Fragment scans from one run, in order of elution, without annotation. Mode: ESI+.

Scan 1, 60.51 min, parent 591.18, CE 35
189.08/23
208.99/19
227.11/45
244.97/23
251.34/17
259.17/18
261.31/32
265.46/33
279.01/22
283.15/63
284.55/19
301.34/19
309.38/43
349.56/16
357.05/34
371.46/17
385.15/39
391.16/43
410.40/38
411.26/24
419.27/19
429.18/40
431.23/17
445.43/34
547.14/18
572.26/77
573.39/100
581.53/32

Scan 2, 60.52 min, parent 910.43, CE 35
606.60/30
710.45/36
850.20/62
891.34/35
892.84/100

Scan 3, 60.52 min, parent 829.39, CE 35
248.20/1
250.13/100
264.37/3
265.10/4
282.28/1
291.03/2
293.10/28
299.40/2
309.39/4
310.30/5
329.20/1
338.12/11
355.10/6
356.17/39
395.18/2
439.25/3
456.93/2
474.18/61
483.37/5
602.18/2
619.18/14
621.37/2
622.12/2
623.35/2
723.35/81
767.44/4
793.38/1
811.32/28

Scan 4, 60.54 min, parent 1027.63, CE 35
423.24/44
701.66/100
703.43/78
718.41/55
865.84/46
990.68/25
1009.88/61
1027.77/75

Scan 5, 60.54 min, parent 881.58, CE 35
332.22/17
403.48/12
405.05/7
443.18/15
579.24/33
605.40/17
615.24/73
633.04/9
664.92/30
665.69/25
667.43/53
683.30/22
686.92/17
701.29/28
719.61/31
735.12/27
818.48/20
819.74/20
822.82/12
863.22/100
881.70/62

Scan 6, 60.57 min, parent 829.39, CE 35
250.19/98
253.30/1
265.04/6
282.22/2
291.18/10
293.15/31
309.04/6
310.20/10
338.24/16
355.13/13
356.20/32
395.31/1
429.09/3
439.25/3
446.32/2
457.18/2
474.24/67
483.32/2
500.21/3
501.35/2
602.19/6
619.18/34
621.77/5
631.00/2
723.38/100
767.19/2
810.84/4
811.54/30

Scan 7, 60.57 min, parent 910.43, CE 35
583.00/49
747.93/47
860.10/100
864.70/70
867.76/22

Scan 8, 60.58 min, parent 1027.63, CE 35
347.32/27
383.50/41
393.01/81
411.06/62
427.49/78
428.94/62
431.61/86
479.26/100
702.00/78
703.33/80
739.47/33
745.57/35
821.20/87
829.86/92
833.73/31
871.46/53
953.96/35

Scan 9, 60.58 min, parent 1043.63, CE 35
871.36/49
881.40/54
882.04/60
896.77/96
971.32/27
988.94/27
999.88/100

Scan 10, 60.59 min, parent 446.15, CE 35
144.73/10
159.17/6
170.99/4
196.94/9
198.04/6
212.97/12
230.27/8
231.04/31
237.16/7
246.13/7
248.94/100
254.26/6
269.06/5
298.20/8
307.10/7
357.02/4
362.27/5
374.29/12
375.22/16
382.04/4
383.24/5
389.49/4
392.93/37
410.93/20
417.37/7
425.24/4
427.28/15
428.32/33

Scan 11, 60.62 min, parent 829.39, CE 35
250.19/100
265.05/8
291.22/9
293.13/34
309.21/4
310.12/6
338.29/11
355.42/9
356.22/23
395.47/2
429.26/3
439.39/3
446.16/1
457.27/3
474.18/66
500.11/2
501.30/2
526.31/1
602.18/7
619.23/33
621.27/1
622.15/1
667.51/1
723.37/89
767.33/4
799.05/1
810.69/3
811.45/25

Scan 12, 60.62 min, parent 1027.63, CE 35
351.11/52
383.41/86
414.54/50
445.76/19
525.73/46
549.22/18
597.08/20
598.98/74
661.74/38
719.67/68
800.71/63
813.13/46
847.46/100
863.44/24
865.45/52
880.57/31
891.22/14
991.50/26
1008.17/30
1027.46/98

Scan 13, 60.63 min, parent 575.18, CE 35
169.15/8
187.08/9
213.10/8
230.76/12
233.00/9
253.30/13
255.16/16
267.06/8
275.26/8
281.22/12
283.07/20
297.31/9
301.14/8
303.23/11
358.95/24
377.03/13
393.22/20
394.83/47
411.07/28
413.08/28
429.29/49
495.35/9
521.29/16
531.41/9
539.36/27
556.48/33
557.24/100
566.71/8

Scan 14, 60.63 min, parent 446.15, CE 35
127.01/16
152.42/15
175.19/25
183.18/26
225.25/15
231.03/16
240.96/22
248.01/33
248.79/100
253.09/17
255.15/19
256.43/14
272.26/19
283.03/23
301.52/14
310.43/33
315.48/14
329.60/18
362.35/29
372.08/52
374.47/16
379.40/32
390.61/20
392.30/23
410.98/34
427.71/24
428.42/50
429.24/21

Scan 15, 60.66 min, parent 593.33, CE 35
201.08/10
217.26/11
229.04/15
249.26/10
257.25/11
279.34/16
281.06/10
283.37/10
284.61/11
285.33/12
303.14/13
309.40/28
311.30/10
337.22/21
369.10/10
377.26/13
395.24/47
413.36/26
414.50/11
429.28/22
431.18/41
447.34/24
521.57/11
530.86/13
539.16/10
549.36/13
557.30/47
575.23/100

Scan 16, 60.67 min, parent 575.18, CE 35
185.07/16
197.00/13
229.13/26
231.14/23
237.16/13
254.98/46
267.21/23
283.07/26
315.06/22
329.18/13
341.27/14
358.84/40
367.31/13
377.05/17
383.22/14
393.23/22
395.06/64
411.11/34
413.00/42
429.25/45
439.28/20
471.16/16
511.27/20
521.13/15
531.15/14
539.29/54
556.63/100
557.41/98

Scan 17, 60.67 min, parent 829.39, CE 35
250.17/100
251.20/13
264.99/9
282.05/3
291.19/9
292.45/6
293.16/31
294.14/6
310.18/7
338.25/12
355.05/7
356.20/43
357.19/8
429.07/3
439.33/5
474.19/73
475.19/22
500.08/5
501.22/4
602.24/8
603.22/3
619.15/39
620.16/14
723.34/71
724.39/34
767.30/4
811.34/24
812.37/15

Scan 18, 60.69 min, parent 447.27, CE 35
157.01/23
183.14/35
185.08/12
211.01/26
214.92/17
230.92/13
249.94/14
255.17/15
257.42/36
271.16/36
283.26/38
285.06/31
299.55/12
301.16/29
303.52/24
307.19/21
323.04/17
325.46/16
331.34/19
332.98/22
343.20/15
353.17/15
367.09/13
393.28/49
411.58/63
428.40/43
429.32/100
431.89/19

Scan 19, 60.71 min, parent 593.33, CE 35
229.15/9
239.23/8
251.08/10
253.25/8
255.08/11
257.20/11
283.12/7
285.27/11
297.45/11
309.24/9
310.42/7
349.43/7
351.33/9
359.24/7
367.28/7
377.25/10
393.32/8
395.24/30
401.23/7
411.35/9
413.26/31
429.29/16
431.20/19
447.27/12
539.27/12
549.36/15
557.35/26
575.38/100

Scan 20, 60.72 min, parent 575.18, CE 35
185.05/18
187.11/11
209.14/17
210.96/15
227.15/16
230.87/15
248.86/12
255.11/18
269.11/17
283.08/15
295.05/11
310.41/12
323.21/12
358.92/27
376.86/36
393.21/33
394.87/69
410.77/23
413.24/60
429.24/21
457.62/10
511.35/13
521.11/11
531.37/15
538.52/18
539.18/54
556.94/100
557.70/22

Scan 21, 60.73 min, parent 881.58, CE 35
267.25/25
364.52/28
398.93/48
410.86/16
479.47/23
503.05/23
513.51/26
518.94/16
551.34/37
553.38/52
560.55/28
572.67/27
613.25/16
631.05/24
645.41/21
647.62/37
658.95/24
665.04/16
683.25/20
689.66/40
700.90/59
701.64/68
703.66/29
715.69/16
719.46/100
837.65/30
845.28/48
863.05/49

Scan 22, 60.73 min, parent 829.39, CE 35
250.06/100
251.15/13
265.06/7
291.10/8
292.10/3
293.06/29
294.20/5
309.12/5
310.26/5
338.35/16
339.04/5
355.09/4
356.12/30
357.06/8
439.37/2
446.24/2
457.17/3
474.15/56
475.14/14
483.29/4
603.28/3
619.27/19
620.16/10
723.35/54
724.35/47
768.41/3
811.37/19
812.39/18

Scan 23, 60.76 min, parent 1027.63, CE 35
407.00/13
428.86/35
437.53/21
490.57/11
584.61/17
599.24/13
600.15/100
665.60/10
698.50/20
712.00/25
713.66/51
746.37/16
783.98/26
848.42/19
864.75/43
882.61/9
968.76/12
1010.89/15

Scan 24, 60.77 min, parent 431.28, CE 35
159.04/17
163.03/11
174.46/16
187.08/15
188.97/12
190.14/18
226.72/15
230.04/18
256.16/11
257.38/20
258.23/22
268.22/18
284.17/12
285.41/27
286.28/43
304.29/15
314.36/16
322.04/11
327.75/16
342.51/14
351.78/12
368.32/14
370.38/21
378.18/19
395.20/11
396.27/52
413.62/23
414.39/100

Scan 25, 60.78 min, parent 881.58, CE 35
255.19/24
266.17/25
363.55/12
381.54/28
395.20/15
399.18/17
435.06/47
443.73/45
445.50/14
450.32/28
517.41/23
548.72/23
559.69/16
585.31/16
625.43/17
635.45/13
649.59/17
683.57/20
687.72/15
701.48/100
717.59/16
719.63/89
733.31/77
735.03/9
793.25/9
837.34/19
845.35/16
863.17/29

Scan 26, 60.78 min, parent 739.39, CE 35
219.46/20
254.40/11
257.22/13
268.94/16
281.51/11
284.16/14
306.15/9
359.41/10
388.71/24
395.25/16
413.16/61
431.22/10
447.19/20
449.12/10
451.40/27
557.03/17
567.62/15
577.30/38
593.15/27
649.37/13
660.88/18
661.63/11
667.76/10
679.59/13
683.24/14
695.21/22
720.73/57
721.51/100

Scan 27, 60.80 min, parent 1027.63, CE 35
389.18/11
453.42/28
509.30/37
542.20/31
599.36/64
665.73/52
690.06/29
701.19/48
702.70/67
762.79/24
829.23/57
864.66/26
866.35/32
956.57/37
984.46/100
1027.87/30

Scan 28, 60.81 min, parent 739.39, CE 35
223.03/42
268.36/25
271.06/22
283.24/23
285.45/34
294.33/29
325.33/49
339.38/41
371.57/28
377.36/34
411.50/74
413.25/66
429.74/100
445.38/79
447.86/32
463.48/38
473.34/31
475.35/62
541.56/22
574.55/39
575.51/62
576.44/62
577.50/88
653.45/27
667.31/40
692.93/21
720.27/80
720.99/47

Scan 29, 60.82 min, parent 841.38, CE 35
275.33/17
367.13/41
413.51/94
607.44/100
661.64/23
679.61/82
823.39/67
824.36/30

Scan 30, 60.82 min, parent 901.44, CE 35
331.04/18
439.72/26
480.94/49
484.44/81
714.75/100
820.05/33
841.34/30
847.50/13
857.16/63
883.73/47

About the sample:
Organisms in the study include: Daucus carota, Capsicum annuum, Malus pumila, Brassica oleracea var. italica
MS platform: LTQ-FT (Thermo Fisher Scientific)
This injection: tissue: fruit; organism: Capsicum annuum; isolate: KDRI2022_SE62_KP008
Project: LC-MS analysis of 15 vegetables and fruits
